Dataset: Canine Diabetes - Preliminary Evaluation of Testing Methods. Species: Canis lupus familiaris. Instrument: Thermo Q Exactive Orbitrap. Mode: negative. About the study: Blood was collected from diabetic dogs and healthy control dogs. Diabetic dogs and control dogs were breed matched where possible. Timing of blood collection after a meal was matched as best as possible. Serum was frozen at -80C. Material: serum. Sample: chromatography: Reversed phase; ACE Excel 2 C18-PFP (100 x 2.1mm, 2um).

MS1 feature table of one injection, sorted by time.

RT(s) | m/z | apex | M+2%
972 | 142.0409 | 7.4e4 | -
972 | 130.0411 | 3.5e5 | -
972 | 120.0566 | 2.7e5 | -
972 | 132.0566 | 2.0e5 | -
972 | 118.0409 | 1.9e5 | -
972 | 159.0675 | 1.0e5 | -
972 | 147.0675 | 1.0e5 | -
972 | 172.0629 | 8.1e4 | -
972 | 134.0724 | 8.0e4 | -
972 | 140.9861 | 2.0e5 | -
972 | 148.0516 | 1.5e5 | -
972 | 150.0671 | 7.5e4 | -
973 | 90.0094 | 1.9e5 | -
973 | 104.0252 | 1.3e5 | -
973 | 473.2822 | 1.0e5 | -
974 | 279.2327 | 2.1e5 | -
974 | 427.1632 | 1.2e5 | 44
974 | 379.1579 | 1.1e5 | -
975 | 159.0676 | 1.0e5 | -
975 | 134.0724 | 9.0e4 | -
975 | 117.0597 | 9.6e4 | -
975 | 116.7953 | 8.8e4 | -
975 | 116.7979 | 7.9e4 | -
976 | 112.9987 | 9.0e4 | -
977 | 90.0094 | 9.2e4 | -
977 | 104.0252 | 7.8e4 | -
978 | 117.0608 | 8.3e4 | -
978 | 120.0566 | 2.7e5 | -
978 | 605.4055 | 3.3e5 | -
979 | 116.9622 | 1.5e5 | -
979 | 431.1947 | 1.0e5 | -
981 | 147.0674 | 1.0e5 | -
981 | 172.0628 | 9.7e4 | -
981 | 138.0672 | 7.9e4 | -
981 | 175.0624 | 7.8e4 | -
981 | 383.1895 | 8.0e4 | -
982 | 90.0094 | 1.4e5 | -
982 | 104.0252 | 1.0e5 | -
984 | 116.8948 | 1.5e5 | -
984 | 131.0363 | 3.9e5 | -
984 | 122.0360 | 1.9e5 | -
984 | 142.0409 | 7.4e4 | -
984 | 109.0406 | 4.1e5 | -
984 | 145.0518 | 3.9e5 | -
984 | 130.0410 | 3.3e5 | 7
984 | 163.0625 | 1.9e5 | -
984 | 132.0566 | 1.8e5 | -
984 | 133.0520 | 1.7e5 | -
984 | 157.0518 | 1.6e5 | -
984 | 124.0516 | 1.6e5 | -
984 | 148.0516 | 1.4e5 | -
984 | 171.0675 | 1.1e5 | -
984 | 149.0466 | 9.7e4 | -
984 | 123.0564 | 8.0e4 | -
984 | 172.0628 | 7.3e4 | -
984 | 194.9736 | 7.2e4 | -
985 | 186.0785 | 9.0e4 | -
986 | 117.0602 | 9.6e4 | -
986 | 878.5919 | 5.8e5 | -
986 | 116.9620 | 1.5e5 | -
986 | 104.0252 | 1.1e5 | -
986 | 121.0520 | 1.5e5 | -
987 | 116.7953 | 9.1e4 | -
988 | 879.5952 | 3.2e5 | -
988 | 99.9254 | 2.8e5 | -
989 | 136.0515 | 1.8e5 | -
989 | 203.9392 | 1.3e5 | -
989 | 91.0297 | 1.2e5 | -
989 | 159.0675 | 1.1e5 | -
989 | 108.0202 | 1.0e5 | -
989 | 118.0409 | 1.5e5 | -
989 | 205.9371 | 9.7e4 | -
989 | 104.0252 | 9.6e4 | -
989 | 90.0093 | 8.0e4 | -
990 | 950.5216 | 8.0e4 | -
994 | 147.0674 | 1.1e5 | -
994 | 134.0724 | 9.0e4 | -
995 | 91.0297 | 1.2e5 | -
995 | 90.0093 | 1.1e5 | -
995 | 104.0251 | 9.9e4 | -
995 | 99.9253 | 3.0e5 | -
996 | 99.9254 | 3.2e5 | -
998 | 926.5221 | 1.7e5 | -
998 | 117.0605 | 9.0e4 | -
999 | 880.6037 | 2.1e5 | -
1000 | 90.0093 | 7.3e4 | -
1000 | 116.7954 | 7.7e4 | -
1001 | 112.9987 | 1.1e5 | -
1001 | 165.0407 | 2.5e5 | -
1001 | 313.0783 | 5.4e5 | 16
1002 | 655.1587 | 1.4e5 | 49
1006 | 141.9237 | 2.6e5 | -
1006 | 116.9635 | 1.5e5 | -
1006 | 927.5250 | 9.8e4 | -
1006 | 116.7951 | 8.7e4 | -
1007 | 881.6091 | 9.2e4 | -
1007 | 116.9615 | 1.7e5 | -
1007 | 802.5599 | 1.1e5 | -
1008 | 113.9891 | 1.9e5 | -
1008 | 816.5756 | 1.1e5 | -
1008 | 117.0603 | 1.0e5 | -
1008 | 99.9253 | 3.3e5 | -
1008 | 208.8247 | 8.6e4 | -
1009 | 99.9253 | 3.2e5 | -
1009 | 898.5792 | 9.8e4 | -
1010 | 169.8340 | 2.5e5 | -
1010 | 858.6182 | 9.0e4 | -
1010 | 833.6056 | 7.3e4 | -
1010 | 903.5243 | 1.0e5 | -
1011 | 99.9253 | 3.3e5 | -
1011 | 148.9387 | 1.0e5 | -
1011 | 164.8390 | 7.9e4 | -
1011 | 150.9164 | 7.3e4 | -
1011 | 174.8870 | 2.8e5 | -
1011 | 89.0240 | 1.0e5 | -
1011 | 328.9036 | 8.6e4 | -
1011 | 158.9409 | 7.3e4 | -
1012 | 149.9944 | 5.3e5 | -
1012 | 850.5603 | 1.1e5 | -
1012 | 102.9324 | 2.3e5 | -
1012 | 116.8948 | 1.7e5 | -
1012 | 119.9076 | 9.9e4 | -
1012 | 856.6009 | 3.4e5 | -
1012 | 922.5782 | 9.3e4 | -
1012 | 260.9160 | 2.0e5 | -
1012 | 902.5223 | 1.5e5 | -
1012 | 213.0151 | 9.6e4 | -
1013 | 121.9997 | 1.2e5 | -
1013 | 136.8628 | 5.9e5 | -
1013 | 162.9824 | 1.9e5 | -
1013 | 820.5571 | 8.2e4 | -
1013 | 98.9389 | 2.7e5 | -
1013 | 171.8314 | 1.3e5 | -
1014 | 805.5792 | 1.4e5 | -
1014 | 161.9353 | 2.1e5 | -
1014 | 90.9331 | 9.6e4 | -
1014 | 148.9187 | 4.6e5 | -
1014 | 857.6056 | 1.2e5 | -
1015 | 99.9254 | 3.6e5 | -
1015 | 142.9290 | 4.2e5 | -
1016 | 167.8366 | 2.0e5 | -
1016 | 104.9287 | 1.2e5 | -
1017 | 92.0066 | 2.0e5 | -
1018 | 182.8999 | 1.4e5 | -
1018 | 129.9758 | 2.5e5 | -
1018 | 180.9730 | 2.2e5 | -
1018 | 194.9241 | 4.3e5 | -
1018 | 119.9469 | 1.0e5 | -
1018 | 248.9603 | 1.3e5 | -
1018 | 844.5614 | 8.3e4 | -
1019 | 262.9112 | 8.3e4 | -
1019 | 832.6002 | 2.4e5 | -
1019 | 117.0609 | 9.2e4 | -
1019 | 176.8432 | 9.4e4 | -
1019 | 184.8967 | 9.0e4 | -
1020 | 104.9536 | 1.5e5 | -
1020 | 102.9566 | 3.8e5 | -
1020 | 128.8815 | 8.4e4 | -
1020 | 116.9627 | 1.2e5 | -
1020 | 159.9391 | 3.0e5 | -
1020 | 804.5757 | 2.6e5 | -
1021 | 124.0516 | 6.2e5 | -
1021 | 163.0625 | 3.5e5 | -
1021 | 185.0585 | 2.9e5 | -
1021 | 98.0357 | 2.7e5 | -
1021 | 176.0578 | 2.4e5 | -
1021 | 82.0406 | 2.2e5 | -
1021 | 137.0468 | 1.9e5 | -
1021 | 148.0629 | 1.8e5 | -
1021 | 140.0466 | 1.7e5 | -
1021 | 126.0309 | 1.5e5 | -
1021 | 164.0340 | 1.5e5 | -
1021 | 163.0262 | 1.3e5 | -
1021 | 179.0573 | 1.3e5 | -
1021 | 198.0663 | 1.2e5 | -
1021 | 202.0734 | 1.2e5 | -
1021 | 213.0893 | 1.1e5 | -
1021 | 151.0624 | 1.1e5 | -
1021 | 215.0685 | 1.0e5 | -
1021 | 238.0846 | 9.3e4 | -
1021 | 227.0686 | 8.8e4 | -
1021 | 198.0785 | 1.9e5 | -
1021 | 223.0737 | 1.3e5 | -
1021 | 152.0464 | 1.1e5 | -
1021 | 204.0525 | 7.2e4 | -
1022 | 159.0556 | 4.3e5 | -
1022 | 211.0736 | 3.2e5 | -
1022 | 97.0404 | 2.8e5 | -
1022 | 175.0624 | 2.4e5 | -
1022 | 84.0217 | 1.9e5 | -
1022 | 190.0735 | 1.0e5 | -
1022 | 113.0355 | 9.7e4 | -
1022 | 225.0895 | 8.9e4 | -
1022 | 201.0531 | 8.5e4 | -
1022 | 150.0672 | 8.4e4 | -
1022 | 173.0827 | 8.0e4 | -
1022 | 98.0245 | 7.3e4 | -
1022 | 159.0312 | 6.2e5 | -
1022 | 109.0280 | 6.0e5 | -
1022 | 144.0318 | 6.0e5 | -
1022 | 150.0308 | 5.5e5 | -
1022 | 158.0601 | 5.3e5 | -
1022 | 132.0322 | 5.2e5 | -
1022 | 160.0629 | 5.1e5 | -
1022 | 188.0577 | 4.9e5 | -
1022 | 96.0326 | 4.1e5 | -
1022 | 165.0417 | 4.0e5 | -
1022 | 171.0560 | 3.7e5 | -
1022 | 146.0235 | 3.7e5 | -
1022 | 129.0208 | 3.6e5 | -
1022 | 183.0425 | 3.6e5 | -
1022 | 173.0467 | 3.5e5 | -
1022 | 186.0784 | 3.4e5 | -
1022 | 148.0516 | 3.4e5 | -
1022 | 138.0308 | 2.9e5 | -
1022 | 94.0043 | 2.8e5 | -
1022 | 148.0393 | 2.8e5 | -
1022 | 199.0737 | 2.8e5 | -
1022 | 80.0249 | 2.7e5 | -
1022 | 174.0785 | 2.6e5 | -
1022 | 94.0407 | 2.6e5 | -
1022 | 209.0580 | 2.4e5 | -
1022 | 123.0439 | 2.2e5 | -
1022 | 134.0236 | 2.2e5 | -
1022 | 135.0676 | 2.2e5 | -
1022 | 116.0135 | 2.2e5 | -
1022 | 121.0156 | 2.1e5 | -
1022 | 195.0425 | 1.9e5 | -
1022 | 150.0550 | 1.9e5 | -
1022 | 146.0599 | 1.9e5 | -
1022 | 173.0587 | 1.8e5 | -
1022 | 171.0431 | 1.8e5 | -
1022 | 162.0553 | 1.7e5 | -
1022 | 136.0152 | 1.6e5 | -
1022 | 162.0426 | 1.6e5 | -
1022 | 187.0503 | 1.4e5 | -
1022 | 175.0509 | 1.4e5 | -
1022 | 173.0349 | 1.3e5 | -
1022 | 177.0417 | 1.3e5 | -
1022 | 213.0531 | 1.2e5 | -
1022 | 151.0262 | 1.2e5 | -
1022 | 187.0739 | 1.1e5 | -
1022 | 196.0508 | 1.0e5 | -
1022 | 123.0075 | 9.9e4 | -
1022 | 189.0420 | 9.7e4 | -
1022 | 224.0693 | 8.7e4 | -
1022 | 186.0666 | 8.0e4 | -
1022 | 236.0691 | 7.9e4 | -
1022 | 97.0040 | 5.4e5 | -
1022 | 169.0397 | 4.9e5 | -
1022 | 183.0552 | 4.0e5 | -
1022 | 111.0199 | 3.8e5 | -
1022 | 156.0447 | 3.5e5 | -
1022 | 135.0438 | 3.3e5 | -
1022 | 160.0393 | 3.1e5 | -
1022 | 157.0402 | 2.9e5 | -
1022 | 196.0628 | 2.9e5 | -
1022 | 171.0675 | 2.8e5 | -
1022 | 186.0421 | 2.6e5 | -
1022 | 93.0328 | 2.4e5 | -
1022 | 184.0511 | 1.7e5 | -
1022 | 200.0578 | 1.7e5 | -
1022 | 185.0715 | 1.6e5 | -
1022 | 164.0465 | 1.4e5 | -
1022 | 98.0119 | 1.3e5 | -
1022 | 160.0269 | 1.2e5 | -
1022 | 77.0139 | 1.1e5 | -
1022 | 198.0422 | 1.1e5 | -
1022 | 162.0311 | 1.0e5 | -
1022 | 148.0277 | 1.0e5 | -
1022 | 187.0625 | 9.5e4 | -
1022 | 185.0345 | 9.0e4 | -
1022 | 208.0502 | 7.6e4 | -
1022 | 173.0716 | 2.1e5 | -
1022 | 210.0660 | 1.1e5 | -
1022 | 91.0064 | 8.1e4 | -
1022 | 222.0536 | 8.5e4 | -
1023 | 88.0062 | 3.0e5 | -
1023 | 137.0356 | 1.4e5 | -
1023 | 78.9183 | 7.2e4 | -
1024 | 93.0284 | 2.5e5 | -
1024 | 181.0277 | 1.1e5 | -
1024 | 210.0783 | 7.2e4 | -
1024 | 144.0565 | 5.2e5 | -
1024 | 157.0285 | 2.1e5 | -
1024 | 206.0472 | 1.8e5 | -
1024 | 179.0243 | 1.3e5 | -
1024 | 207.0425 | 1.2e5 | -
1024 | 195.0555 | 1.1e5 | -
1024 | 131.0490 | 1.0e5 | -
1024 | 221.0582 | 9.7e4 | -
1024 | 195.0675 | 9.5e4 | -
1024 | 192.0446 | 8.2e4 | -
1024 | 174.0309 | 7.5e4 | -
1024 | 122.0322 | 7.3e4 | -
1024 | 154.0411 | 6.2e5 | -
1024 | 146.0360 | 5.9e5 | -
1024 | 168.0317 | 5.5e5 | -
1024 | 158.0362 | 4.8e5 | -
1024 | 181.0519 | 4.6e5 | -
1024 | 180.0317 | 4.1e5 | -
1024 | 109.0042 | 3.7e5 | -
1024 | 143.0488 | 3.7e5 | -
1024 | 179.0363 | 3.6e5 | -
1024 | 194.0472 | 3.0e5 | -
1024 | 131.0258 | 2.9e5 | -
1024 | 105.0455 | 2.3e5 | -
1024 | 156.0212 | 2.3e5 | -
1024 | 164.0255 | 2.2e5 | -
1024 | 133.0409 | 2.0e5 | -
1024 | 192.0317 | 1.9e5 | -
1024 | 183.0313 | 1.7e5 | -
1024 | 168.0560 | 1.7e5 | -
1024 | 193.0396 | 1.6e5 | -
1024 | 178.0286 | 1.6e5 | -
1024 | 191.0363 | 1.6e5 | -
1024 | 208.0629 | 1.5e5 | -
1024 | 159.0433 | 1.4e5 | -
1024 | 160.0521 | 1.4e5 | -
1024 | 169.0282 | 1.4e5 | -
1024 | 170.0599 | 1.3e5 | -
1024 | 180.0446 | 1.3e5 | -
1024 | 169.0158 | 1.3e5 | -
1024 | 172.0517 | 1.2e5 | -
1024 | 182.0600 | 1.2e5 | -
1024 | 181.0403 | 1.2e5 | -
1024 | 168.0207 | 1.2e5 | -
1024 | 197.0469 | 1.1e5 | -
1024 | 205.0519 | 9.3e4 | -
1024 | 190.0160 | 9.1e4 | -
1024 | 220.0629 | 9.0e4 | -
1024 | 148.0153 | 8.7e4 | -
1024 | 204.0315 | 8.3e4 | -
1024 | 149.0357 | 8.1e4 | -
1024 | 195.0314 | 8.0e4 | -
1024 | 218.0472 | 7.8e4 | -
1024 | 158.0111 | 7.3e4 | -
1024 | 107.9964 | 7.2e4 | -
1025 | 131.0126 | 5.1e5 | -
1025 | 121.0044 | 5.0e5 | -
1025 | 102.0221 | 4.9e5 | -
1025 | 104.0127 | 4.8e5 | -
1025 | 166.0159 | 4.6e5 | -
1025 | 145.0283 | 4.3e5 | -
1025 | 117.0096 | 3.9e5 | -
1025 | 79.0170 | 3.8e5 | -
1025 | 138.0098 | 3.6e5 | -
1025 | 123.0201 | 3.5e5 | -
1025 | 117.0457 | 3.4e5 | -
1025 | 126.0099 | 3.3e5 | -
1025 | 140.0132 | 3.2e5 | -
1025 | 153.0334 | 2.8e5 | -
1025 | 166.0409 | 2.7e5 | -
1025 | 156.0567 | 2.7e5 | -
1025 | 171.0313 | 2.6e5 | -
1025 | 93.0200 | 2.6e5 | -
1025 | 121.0406 | 2.6e5 | -
1025 | 152.0254 | 2.4e5 | -
1025 | 89.9983 | 2.3e5 | -
1025 | 153.0208 | 2.2e5 | -
1025 | 147.0200 | 2.2e5 | -
1025 | 170.0364 | 2.2e5 | -
1025 | 139.0302 | 2.1e5 | -
1025 | 112.0068 | 2.1e5 | -
1025 | 118.0159 | 2.1e5 | -
1025 | 152.0128 | 1.9e5 | -
1025 | 120.0323 | 1.9e5 | -
1025 | 135.0201 | 1.7e5 | -
1025 | 185.0469 | 1.7e5 | -
1025 | 183.0674 | 1.6e5 | -
1025 | 193.0518 | 1.6e5 | -
1025 | 157.0157 | 1.5e5 | -
1025 | 105.0093 | 1.4e5 | -
1025 | 167.0246 | 1.4e5 | -
1025 | 92.0139 | 1.4e5 | -
1025 | 152.9392 | 1.4e5 | -
1025 | 166.0291 | 1.3e5 | -
1025 | 172.0396 | 1.3e5 | -
1025 | 101.0143 | 1.2e5 | -
1025 | 158.0238 | 1.1e5 | -
1025 | 96.0088 | 1.1e5 | -
1025 | 108.9494 | 1.1e5 | -
1025 | 170.0240 | 1.0e5 | -
1025 | 156.0078 | 9.9e4 | -
1025 | 182.0360 | 9.3e4 | -
1025 | 194.0353 | 8.4e4 | -
1025 | 193.0270 | 8.1e4 | -
1025 | 207.0552 | 8.1e4 | -
1025 | 184.0395 | 7.9e4 | -
1025 | 171.0200 | 7.3e4 | -
1025 | 104.0014 | 2.3e5 | -
1025 | 104.0378 | 2.3e5 | -
1025 | 126.0225 | 2.1e5 | -
1025 | 151.0177 | 9.8e4 | -
1025 | 133.9448 | 8.5e4 | -
1025 | 76.0061 | 7.6e4 | -
1025 | 178.0410 | 7.2e4 | -
1025 | 78.0218 | 3.0e5 | -
1025 | 137.0146 | 1.4e5 | -
1025 | 85.0039 | 3.6e5 | -
1025 | 83.0008 | 7.2e4 | -
1026 | 80.9744 | 2.8e5 | -
1026 | 82.9714 | 1.1e5 | -
1026 | 112.0152 | 8.3e4 | -
1026 | 87.0196 | 1.7e5 | -
1027 | 82.0293 | 8.2e4 | -
1027 | 121.9997 | 7.9e4 | -
1029 | 88.0063 | 6.3e5 | -
1029 | 74.0030 | 9.6e4 | -
1033 | 83.9961 | 8.4e4 | -
1035 | 83.9961 | 1.1e5 | -
1040 | 83.9961 | 1.1e5 | -
1041 | 83.9961 | 9.3e4 | -
